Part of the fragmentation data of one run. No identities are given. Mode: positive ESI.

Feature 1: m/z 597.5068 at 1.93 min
```
• 136.9718(104)
• 154.9865(120)
• 175.9881(73)
• 451.4910(68)
• 498.5005(53)
• 507.4975(72)
• 519.4908(205)
• 528.5020(1000)
• 529.0003(257)
• 529.5040(96)
• 537.5094(149)
• 545.4824(50)
• 545.9612(89)
• 565.9606(112)
```

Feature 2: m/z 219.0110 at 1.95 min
```
• 120.9925(44)
• 135.9650(45)
• 140.9977(189)
• 143.9296(40)
• 143.9856(456)
• 144.9729(94)
• 158.9558(246)
• 159.0069(1000)
• 159.1151(41)
• 161.0181(59)
• 164.0133(47)
• 173.1281(43)
• 177.0139(45)
• 219.0137(187)
```

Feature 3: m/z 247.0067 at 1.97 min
```
• 90.9041(153)
• 125.0023(205)
• 126.9240(109)
• 140.9985(147)
• 143.0128(394)
• 143.9833(262)
• 153.8944(111)
• 159.0080(1000)
• 168.9183(226)
• 168.9914(307)
• 171.9060(469)
• 186.9288(648)
• 187.0038(603)
• 189.9136(133)
```

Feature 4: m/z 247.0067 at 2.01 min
```
• 108.9154(111)
• 125.0021(162)
• 140.9947(88)
• 143.0130(468)
• 143.9855(266)
• 153.8952(307)
• 159.0075(1000)
• 168.9184(187)
• 168.9917(204)
• 171.9051(372)
• 186.9279(529)
• 187.0020(771)
• 189.9154(237)
• 204.9394(125)
```

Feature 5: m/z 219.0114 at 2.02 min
```
• 72.9357(71)
• 99.0027(81)
• 105.0098(43)
• 106.0572(47)
• 108.0167(77)
• 110.9859(59)
• 140.9978(95)
• 143.9337(117)
• 143.9830(415)
• 158.9573(168)
• 159.0067(1000)
• 161.9961(66)
• 163.9930(55)
• 219.0132(192)
```

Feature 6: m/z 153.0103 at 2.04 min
```
• 78.9956(524)
• 79.0202(139)
• 88.9928(155)
• 97.0083(1000)
• 101.0130(325)
• 104.9953(199)
• 108.9886(106)
• 109.0121(95)
• 110.0190(302)
• 118.0168(95)
• 123.0075(360)
• 140.9800(332)
• 141.0167(358)
• 141.9886(130)
```

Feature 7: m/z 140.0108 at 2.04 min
```
• 78.9973(524)
• 79.0197(130)
• 79.0531(120)
• 80.9929(121)
• 97.0055(967)
• 99.0036(1000)
• 101.0088(203)
• 107.9489(106)
• 110.0090(101)
• 117.0116(119)
• 118.9983(91)
• 124.9661(389)
• 125.9767(102)
• 130.9593(94)
```

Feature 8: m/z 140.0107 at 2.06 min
```
• 78.9963(580)
• 80.9921(115)
• 97.0078(1000)
• 98.9457(54)
• 99.0025(580)
• 107.9635(65)
• 109.9852(87)
• 110.0100(67)
• 117.0137(117)
• 118.0176(72)
• 124.9646(89)
• 125.0013(87)
• 126.9971(59)
• 127.9484(66)
```

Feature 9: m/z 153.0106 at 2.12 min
```
• 78.9952(229)
• 79.0197(125)
• 90.9481(81)
• 97.0076(1000)
• 101.0133(134)
• 108.9931(134)
• 109.0111(198)
• 110.0210(99)
• 123.0087(155)
• 132.0118(85)
• 139.0008(79)
• 140.9797(265)
• 141.0160(434)
• 141.9890(156)
```

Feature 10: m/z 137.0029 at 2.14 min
```
• 76.9963(143)
• 77.9880(349)
• 78.0128(70)
• 86.0032(347)
• 86.9916(708)
• 87.9262(60)
• 95.0088(1000)
• 95.9989(767)
• 97.0054(83)
• 100.0015(67)
• 102.9514(66)
• 104.0148(580)
• 116.0090(137)
• 125.0102(210)
```

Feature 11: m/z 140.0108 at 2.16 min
```
• 76.9667(74)
• 78.9810(89)
• 78.9960(230)
• 80.9920(150)
• 88.9894(236)
• 89.9964(68)
• 90.9869(125)
• 97.0078(1000)
• 97.9954(99)
• 99.0036(487)
• 110.9842(79)
• 117.0149(96)
• 124.9664(207)
• 125.9744(85)
```

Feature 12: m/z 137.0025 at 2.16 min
```
• 76.9972(48)
• 77.9863(271)
• 86.0028(266)
• 86.9922(840)
• 88.0001(41)
• 95.0087(1000)
• 95.9979(874)
• 97.0029(67)
• 102.9533(73)
• 104.0141(695)
• 107.9891(46)
• 109.9893(67)
• 116.0069(177)
• 125.0119(157)
```

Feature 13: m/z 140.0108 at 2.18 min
```
• 78.9950(482)
• 80.9865(121)
• 81.0029(73)
• 88.9921(136)
• 97.0081(1000)
• 99.0046(403)
• 101.0054(67)
• 101.9950(102)
• 103.9941(91)
• 106.9583(56)
• 117.0130(93)
• 122.9848(90)
• 124.9672(163)
• 125.9761(74)
```

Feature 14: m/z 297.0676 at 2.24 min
```
• 110.9769(260)
• 146.9964(270)
• 151.0399(940)
• 165.9947(176)
• 176.9814(303)
• 185.0314(193)
• 194.9897(255)
• 227.0226(444)
• 236.9866(1000)
• 237.0323(317)
• 245.0328(456)
• 257.0365(379)
• 267.0631(274)
• 275.0439(640)
```

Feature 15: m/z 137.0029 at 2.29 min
```
• 77.9868(392)
• 86.0034(412)
• 86.9911(645)
• 95.0086(1000)
• 95.9992(763)
• 96.9944(64)
• 99.0071(112)
• 102.9522(129)
• 104.0143(450)
• 104.9924(58)
• 105.0048(78)
• 116.0039(124)
• 117.0064(49)
• 118.9476(46)
```

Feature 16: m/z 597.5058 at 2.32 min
```
• 136.9718(71)
• 172.9962(156)
• 367.1675(74)
• 393.1431(98)
• 395.4853(72)
• 451.4977(159)
• 472.4966(69)
• 498.4858(78)
• 519.4938(248)
• 528.4976(1000)
• 528.9952(167)
• 537.5052(185)
• 545.9531(123)
• 565.9613(219)
```

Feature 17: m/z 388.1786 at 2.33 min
```
• 87.0421(84)
• 146.0625(38)
• 172.9996(39)
• 178.0860(150)
• 180.0678(97)
• 190.9647(37)
• 196.0988(164)
• 232.9535(30)
• 252.1037(84)
• 264.1219(36)
• 266.1039(121)
• 282.1337(123)
• 302.1401(127)
• 388.1763(1000)
```

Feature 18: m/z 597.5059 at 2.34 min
```
• 152.9490(68)
• 154.9865(89)
• 172.9921(65)
• 250.1044(83)
• 393.1474(110)
• 433.9535(76)
• 519.4883(147)
• 528.5003(1000)
• 528.9971(240)
• 529.5068(77)
• 537.4992(210)
• 545.5006(83)
• 565.9700(98)
• 566.9555(62)
```

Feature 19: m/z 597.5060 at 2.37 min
```
• 95.0098(91)
• 154.9876(181)
• 247.9346(79)
• 395.4794(79)
• 451.4894(164)
• 498.5037(117)
• 507.4962(84)
• 519.4913(254)
• 519.9976(63)
• 528.4964(1000)
• 528.9813(98)
• 529.4965(64)
• 537.4990(69)
• 565.9627(75)
```

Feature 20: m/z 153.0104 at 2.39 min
```
• 72.9370(117)
• 78.9958(450)
• 79.0212(186)
• 90.9494(116)
• 97.0075(1000)
• 110.0216(287)
• 118.0194(235)
• 123.0113(450)
• 132.0159(175)
• 139.0020(139)
• 140.9784(317)
• 141.0166(514)
• 141.9889(293)
• 150.9632(171)
```

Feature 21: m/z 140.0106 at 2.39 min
```
• 78.9958(879)
• 80.9911(306)
• 90.9807(147)
• 93.9768(126)
• 97.0071(1000)
• 97.9961(304)
• 99.0033(956)
• 101.9926(296)
• 110.0080(214)
• 117.0182(312)
• 124.9670(359)
• 124.9954(201)
• 127.9931(123)
• 140.0083(137)
```

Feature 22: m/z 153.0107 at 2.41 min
```
• 74.9292(114)
• 78.9945(461)
• 96.9867(55)
• 97.0082(1000)
• 101.0132(127)
• 104.9915(137)
• 110.0188(81)
• 118.0168(144)
• 122.9692(103)
• 123.0071(192)
• 139.0004(118)
• 140.9810(286)
• 141.0182(216)
• 141.9818(77)
```

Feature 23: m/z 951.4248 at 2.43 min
```
• 79.0197(298)
• 83.0477(136)
• 85.0270(468)
• 111.0443(157)
• 129.0552(150)
• 323.1337(149)
• 325.2154(501)
• 335.2026(395)
• 353.2122(1000)
• 354.2160(220)
• 371.2222(686)
• 372.2202(156)
• 389.2333(942)
• 390.2364(199)
```

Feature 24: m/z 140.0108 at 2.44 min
```
• 70.9781(140)
• 78.9976(571)
• 80.9883(160)
• 91.9510(105)
• 97.0071(1000)
• 99.0035(743)
• 100.9985(187)
• 107.9454(105)
• 107.9608(116)
• 110.0091(146)
• 119.0001(196)
• 124.9698(298)
• 125.9693(138)
• 126.9847(115)
```

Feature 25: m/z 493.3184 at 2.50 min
```
• 85.0267(529)
• 100.0733(249)
• 133.1012(407)
• 145.1036(367)
• 146.0831(302)
• 163.1138(285)
• 233.0019(325)
• 237.0300(403)
• 279.0406(272)
• 297.2238(377)
• 315.2333(1000)
• 331.0807(465)
• 333.2440(453)
• 337.2179(402)
```

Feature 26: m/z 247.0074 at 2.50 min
```
• 97.0090(65)
• 125.0000(130)
• 125.9713(59)
• 140.9982(183)
• 143.0123(449)
• 143.9825(288)
• 153.8954(195)
• 159.0071(1000)
• 168.9171(70)
• 168.9919(283)
• 171.9047(299)
• 186.9276(287)
• 187.0026(601)
• 189.9176(142)
```

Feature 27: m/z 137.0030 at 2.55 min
```
• 77.9876(302)
• 86.0011(78)
• 86.9923(871)
• 90.0072(47)
• 95.0095(794)
• 95.9983(1000)
• 97.0064(55)
• 102.9505(46)
• 104.0146(636)
• 105.0105(54)
• 116.0058(212)
• 119.9978(65)
• 120.9628(61)
• 125.0094(164)
```

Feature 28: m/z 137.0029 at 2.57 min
```
• 74.9715(36)
• 76.9992(43)
• 77.9865(167)
• 81.9961(44)
• 86.0042(354)
• 86.9925(1000)
• 87.9908(46)
• 94.0393(59)
• 95.0086(867)
• 95.9990(706)
• 104.0143(447)
• 105.0044(37)
• 109.9903(56)
• 125.0115(45)
```

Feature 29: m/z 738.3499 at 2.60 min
```
• 137.0608(205)
• 151.0759(273)
• 163.0783(66)
• 189.0920(120)
• 207.1004(32)
• 227.1098(70)
• 253.1207(47)
• 255.1049(125)
• 281.1173(45)
• 285.1137(153)
• 287.1288(348)
• 313.1461(258)
• 331.1553(1000)
• 332.1591(133)
```

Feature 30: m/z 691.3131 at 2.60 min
```
• 137.0617(679)
• 149.0583(268)
• 151.0762(958)
• 161.0629(420)
• 189.0903(275)
• 195.1033(416)
• 285.1096(366)
• 287.1299(521)
• 313.1445(630)
• 314.1505(276)
• 317.1366(340)
• 331.1503(1000)
• 343.1572(380)
• 351.1087(414)
```

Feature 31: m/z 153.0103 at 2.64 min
```
• 78.9961(271)
• 79.0190(118)
• 97.0068(1000)
• 104.9954(132)
• 107.9147(60)
• 109.0099(90)
• 110.0173(177)
• 122.9713(89)
• 123.0070(206)
• 132.0160(60)
• 139.0017(59)
• 140.9823(535)
• 141.0139(221)
• 141.9893(114)
```

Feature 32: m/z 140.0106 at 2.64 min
```
• 78.9958(100)
• 79.0242(100)
• 80.9931(168)
• 88.9887(211)
• 97.0064(1000)
• 97.9979(65)
• 99.0030(501)
• 101.9924(77)
• 110.0101(259)
• 117.0145(191)
• 119.0163(94)
• 122.9872(51)
• 124.9653(226)
• 125.9712(43)
```

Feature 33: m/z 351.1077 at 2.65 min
```
• 103.9539(53)
• 134.9215(100)
• 137.1508(59)
• 143.0319(306)
• 144.9579(48)
• 145.0879(57)
• 159.0789(56)
• 171.0764(73)
• 195.9314(51)
• 231.0573(81)
• 273.1644(52)
• 301.0708(55)
• 318.1935(50)
• 351.1058(1000)
```

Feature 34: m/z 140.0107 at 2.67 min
```
• 78.9956(695)
• 80.9924(453)
• 97.0085(699)
• 97.9982(82)
• 99.0038(1000)
• 102.0008(97)
• 106.9463(84)
• 110.0121(269)
• 117.0141(109)
• 122.9764(131)
• 124.9664(200)
• 125.0044(169)
• 126.0054(84)
• 127.0060(142)
```

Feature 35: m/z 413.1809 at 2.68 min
```
• 91.0536(44)
• 101.9519(46)
• 119.0849(39)
• 143.0293(45)
• 147.1182(44)
• 155.9852(39)
• 167.0876(38)
• 210.1039(36)
• 215.9897(49)
• 261.0700(47)
• 275.9933(44)
• 293.1389(158)
• 406.1888(34)
• 413.1796(1000)
```

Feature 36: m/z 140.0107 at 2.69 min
```
• 78.9948(212)
• 79.0218(170)
• 80.9903(202)
• 87.9971(136)
• 88.9905(189)
• 97.0074(1000)
• 99.0038(602)
• 109.9610(81)
• 110.0112(124)
• 115.0186(137)
• 117.0134(93)
• 123.9789(98)
• 124.9623(108)
• 126.9862(139)
```

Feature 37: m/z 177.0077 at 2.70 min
```
• 86.0031(264)
• 86.9936(125)
• 95.0098(1000)
• 96.0059(332)
• 97.0050(111)
• 104.0145(511)
• 105.0142(102)
• 108.9945(65)
• 116.0073(279)
• 117.0051(148)
• 118.0010(136)
• 125.0111(117)
• 126.0096(112)
• 146.0070(65)
```

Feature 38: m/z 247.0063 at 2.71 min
```
• 90.9027(130)
• 108.9148(137)
• 125.0034(174)
• 140.9976(142)
• 143.0126(537)
• 143.9853(305)
• 153.8951(274)
• 159.0083(1000)
• 168.9172(174)
• 168.9916(214)
• 171.9045(284)
• 186.9269(515)
• 187.0031(589)
• 189.9126(162)
```

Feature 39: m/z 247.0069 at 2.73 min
```
• 90.9036(186)
• 125.0007(111)
• 140.9957(161)
• 143.0136(506)
• 143.9849(472)
• 153.8967(170)
• 159.0077(903)
• 168.9183(162)
• 168.9914(256)
• 171.9061(328)
• 186.9288(600)
• 187.0022(1000)
• 189.9161(176)
• 204.9422(96)
```

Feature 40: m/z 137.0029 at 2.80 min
```
• 77.0029(44)
• 77.9870(94)
• 86.0036(384)
• 86.9920(994)
• 87.9269(67)
• 87.9990(66)
• 95.0089(1000)
• 95.9993(994)
• 97.0070(90)
• 99.0094(45)
• 104.0149(601)
• 108.0098(50)
• 116.0066(284)
• 125.0092(49)
```

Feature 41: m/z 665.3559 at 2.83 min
```
• 107.0862(330)
• 145.1036(234)
• 147.1166(205)
• 173.0975(199)
• 175.1162(178)
• 177.0547(156)
• 191.1071(300)
• 253.1945(250)
• 337.2178(449)
• 355.2260(1000)
• 373.2396(984)
• 374.2383(219)
• 391.2500(644)
• 392.2521(172)
```

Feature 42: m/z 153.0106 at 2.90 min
```
• 78.9968(228)
• 79.0541(101)
• 90.9795(130)
• 97.0079(1000)
• 104.9855(290)
• 114.0043(85)
• 114.9973(99)
• 118.0135(178)
• 118.9456(84)
• 120.9902(94)
• 122.9362(74)
• 122.9725(71)
• 123.0103(275)
• 140.9787(183)
```

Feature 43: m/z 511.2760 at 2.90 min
```
• 79.0201(371)
• 91.0546(113)
• 109.1019(116)
• 131.0889(79)
• 147.1185(95)
• 159.1185(169)
• 161.1349(100)
• 229.1219(76)
• 337.2161(489)
• 338.2149(101)
• 355.2264(1000)
• 356.2335(201)
• 373.2389(690)
• 374.2401(201)
```

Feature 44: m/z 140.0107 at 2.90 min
```
• 78.9939(748)
• 80.9738(147)
• 91.9258(183)
• 92.9340(183)
• 95.0107(353)
• 97.0064(1000)
• 99.0052(823)
• 106.9871(267)
• 107.9427(116)
• 110.0121(360)
• 124.9664(944)
• 125.9757(664)
• 127.9527(252)
```

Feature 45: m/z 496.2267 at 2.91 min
```
• 93.0728(37)
• 118.0659(143)
• 130.0659(1000)
• 132.0804(35)
• 143.0727(65)
• 144.0809(530)
• 145.0824(60)
• 154.0650(44)
• 162.0576(30)
• 172.0763(418)
• 190.0877(592)
• 191.0897(36)
• 250.1460(58)
• 307.1463(36)
```

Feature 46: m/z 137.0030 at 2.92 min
```
• 76.9966(38)
• 77.9873(177)
• 79.0198(34)
• 85.0089(33)
• 86.0027(299)
• 86.9918(784)
• 87.9285(46)
• 87.9981(131)
• 95.0094(1000)
• 95.9995(819)
• 97.0003(78)
• 104.0149(417)
• 116.0058(79)
• 120.9632(54)
```

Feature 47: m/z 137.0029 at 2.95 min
```
• 77.9858(368)
• 86.0032(462)
• 86.9920(876)
• 95.0095(1000)
• 95.9998(611)
• 97.0085(67)
• 103.9843(37)
• 104.0142(404)
• 104.8847(37)
• 109.0116(43)
• 113.0119(35)
• 116.0057(207)
• 117.0008(68)
• 125.0124(120)
```

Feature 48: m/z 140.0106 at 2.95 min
```
• 71.8769(278)
• 78.9941(684)
• 80.9908(357)
• 97.0040(605)
• 99.0039(1000)
• 106.0118(365)
• 106.9476(268)
• 108.9689(311)
• 117.0002(353)
• 117.0146(544)
• 119.0136(245)
• 124.9687(243)
• 125.9606(284)
• 131.9888(233)
```

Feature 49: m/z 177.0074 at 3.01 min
```
• 76.9992(51)
• 86.0023(294)
• 86.9936(115)
• 95.0097(1000)
• 96.0061(313)
• 97.0000(112)
• 104.0144(547)
• 105.0116(113)
• 116.0066(137)
• 117.0049(125)
• 118.0001(150)
• 125.0100(125)
• 126.0078(94)
• 147.0076(73)
```

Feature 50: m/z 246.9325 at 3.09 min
```
• 90.9021(110)
• 128.0627(110)
• 140.9965(204)
• 143.0126(545)
• 143.0849(136)
• 143.9855(332)
• 153.8950(265)
• 159.0083(1000)
• 168.9169(178)
• 168.9924(176)
• 171.9051(696)
• 186.9287(638)
• 187.0031(772)
• 189.9143(180)
```

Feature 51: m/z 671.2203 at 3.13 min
```
• 263.1072(55)
• 355.0892(58)
• 373.0961(96)
• 387.1241(101)
• 410.1497(75)
• 432.1418(37)
• 433.1212(39)
• 441.1535(108)
• 441.6506(68)
• 454.1396(120)
• 463.1456(1000)
• 464.1484(82)
• 464.6523(39)
• 671.2247(154)
```

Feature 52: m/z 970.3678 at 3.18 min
```
• 251.1071(246)
• 252.1109(35)
• 253.1221(41)
• 263.1006(35)
• 291.0847(57)
• 311.1271(66)
• 329.1393(85)
• 339.1249(38)
• 357.1339(509)
• 358.1374(97)
• 403.1390(1000)
• 404.1417(205)
• 477.1765(200)
• 478.1794(39)
```

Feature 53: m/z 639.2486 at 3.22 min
```
• 79.0200(1000)
• 81.0164(37)
• 143.0881(21)
• 167.0713(134)
• 187.0777(21)
• 335.1713(22)
• 363.1626(28)
• 381.1667(31)
• 423.1812(35)
• 435.2036(50)
• 441.1953(28)
• 469.1846(31)
• 501.2101(107)
• 525.2177(25)
```

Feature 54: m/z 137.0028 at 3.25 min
```
• 76.9995(35)
• 77.9867(236)
• 78.9876(36)
• 86.0028(319)
• 86.9916(617)
• 87.9973(129)
• 95.0095(1000)
• 95.0468(37)
• 95.9994(724)
• 97.0079(34)
• 104.0142(486)
• 105.0096(54)
• 116.0074(123)
• 125.0116(39)
```

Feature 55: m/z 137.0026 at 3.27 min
```
• 76.9982(214)
• 77.9866(299)
• 86.0015(343)
• 86.9924(894)
• 87.9973(64)
• 89.0002(53)
• 90.0026(47)
• 95.0091(1000)
• 95.9993(851)
• 99.0066(60)
• 104.0147(658)
• 105.0058(64)
• 116.0071(151)
• 125.0144(153)
```

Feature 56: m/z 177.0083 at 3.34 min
```
• 86.0035(391)
• 86.9912(128)
• 95.0089(1000)
• 96.0071(231)
• 97.0060(89)
• 104.0141(542)
• 105.0109(71)
• 108.9954(91)
• 116.0054(282)
• 117.0049(103)
• 117.9991(127)
• 125.0110(129)
• 126.0102(120)
• 147.0063(140)
```

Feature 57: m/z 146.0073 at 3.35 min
```
• 71.9269(171)
• 76.9826(149)
• 86.0008(525)
• 86.9938(546)
• 90.9481(239)
• 95.0094(1000)
• 95.9806(111)
• 95.9989(433)
• 96.9978(113)
• 104.0138(364)
• 106.9255(114)
• 116.0067(256)
• 117.0652(122)
• 134.9212(110)
```

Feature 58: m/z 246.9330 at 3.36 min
```
• 90.9046(239)
• 125.0023(262)
• 126.9238(175)
• 143.0126(809)
• 143.9836(353)
• 153.8936(753)
• 159.0076(798)
• 168.9183(634)
• 168.9902(237)
• 171.9057(694)
• 186.9297(1000)
• 187.0052(296)
• 189.9174(417)
• 204.9360(181)
```

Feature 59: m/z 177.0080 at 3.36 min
```
• 86.0029(177)
• 86.9988(95)
• 87.9931(78)
• 95.0096(1000)
• 96.0044(269)
• 104.0142(469)
• 105.0120(236)
• 108.9958(81)
• 116.0074(219)
• 117.0038(153)
• 117.9988(91)
• 126.0098(114)
• 138.0023(73)
• 147.0080(82)
```

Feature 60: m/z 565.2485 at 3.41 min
```
• 79.0197(1000)
• 95.0497(521)
• 119.0868(203)
• 173.0964(312)
• 243.1066(207)
• 301.1486(225)
• 315.1608(267)
• 363.1947(248)
• 381.2084(228)
• 409.1993(377)
• 427.2081(432)
• 441.2296(297)
• 469.2186(693)
• 487.2343(584)
```

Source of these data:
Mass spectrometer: Maxis II HD Bruker q-TOF
Run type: standard
Study: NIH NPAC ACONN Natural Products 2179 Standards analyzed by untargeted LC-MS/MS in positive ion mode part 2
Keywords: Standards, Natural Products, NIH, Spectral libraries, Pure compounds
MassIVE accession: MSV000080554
